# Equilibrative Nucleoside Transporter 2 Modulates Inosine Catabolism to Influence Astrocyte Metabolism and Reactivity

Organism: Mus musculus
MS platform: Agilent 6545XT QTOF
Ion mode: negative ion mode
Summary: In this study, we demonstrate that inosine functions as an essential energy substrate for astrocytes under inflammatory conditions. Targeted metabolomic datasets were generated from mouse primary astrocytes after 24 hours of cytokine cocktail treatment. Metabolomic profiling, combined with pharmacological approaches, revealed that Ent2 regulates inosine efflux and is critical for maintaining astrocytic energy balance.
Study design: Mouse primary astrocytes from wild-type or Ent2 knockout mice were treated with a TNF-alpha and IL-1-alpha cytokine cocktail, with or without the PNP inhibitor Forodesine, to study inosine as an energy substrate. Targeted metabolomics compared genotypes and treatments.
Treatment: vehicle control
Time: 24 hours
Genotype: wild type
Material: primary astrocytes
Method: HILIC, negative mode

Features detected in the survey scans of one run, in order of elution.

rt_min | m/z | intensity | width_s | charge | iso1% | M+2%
0.12 | 78.9 | 3.0e2 | 3 | - | - | -
0.13 | 80.9 | 2.9e2 | 4 | - | - | -
0.19 | 73.0 | 3.7e2 | 38 | - | - | -
0.19 | 85.0 | 3.2e2 | 5 | - | - | -
0.20 | 283.3 | 3.5e2 | 12 | - | - | -
0.49 | 122.0 | 3.3e2 | 20 | - | - | -
0.52 | 117.0 | 2.9e2 | 4 | - | - | -
0.53 | 80.9 | 3.4e2 | 29 | - | - | -
0.60 | 136.9 | 3.2e2 | 13 | - | - | -
0.61 | 78.9 | 2.5e2 | 4 | - | - | -
0.64 | 99.0 | 3.3e2 | 27 | - | - | -
0.65 | 283.3 | 3.1e2 | 4 | - | - | -
0.87 | 566.9 | 3.2e2 | 2 | - | - | -
0.96 | 173.0 | 3.5e2 | 4 | - | - | -
0.96 | 157.0 | 2.9e2 | 2 | - | - | -
1.22 | 342.8 | 3.2e2 | 3 | - | - | -
1.26 | 69.0 | 3.9e2 | 4 | - | - | -
1.36 | 224.9 | 2.8e2 | 4 | - | - | -
1.52 | 261.0 | 3.1e2 | 4 | - | - | -
1.58 | 146.0 | 2.8e2 | 6 | - | - | -
1.59 | 217.0 | 3.2e2 | 3 | - | - | -
1.67 | 69.0 | 3.2e2 | 3 | - | - | -
1.69 | 217.0 | 3.0e2 | 4 | - | - | -
1.75 | 103.0 | 3.1e2 | 3 | - | - | -
1.81 | 165.0 | 3.8e2 | 14 | - | - | -
1.82 | 166.0 | 3.4e2 | 4 | - | - | -
1.90 | 72.0 | 3.0e2 | 2 | - | - | -
2.15 | 118.0 | 3.7e2 | 4 | - | - | -
2.16 | 132.9 | 2.7e2 | 2 | - | - | -
2.17 | 219.0 | 3.6e2 | 4 | - | - | -
2.24 | 257.9 | 3.2e2 | 10 | - | - | -
2.26 | 203.1 | 3.3e2 | 3 | - | - | -
2.31 | 255.2 | 3.2e2 | 41 | - | - | -
2.31 | 117.0 | 3.5e2 | 4 | - | - | -
2.65 | 199.0 | 3.9e2 | 2 | - | - | -
2.83 | 67.0 | 3.6e2 | 4 | - | - | -
2.90 | 255.2 | 3.4e2 | 11 | - | - | -
2.96 | 154.9 | 3.5e2 | 6 | - | - | -
3.05 | 146.0 | 2.9e2 | 3 | - | - | -
3.12 | 206.0 | 3.2e2 | 4 | - | - | -
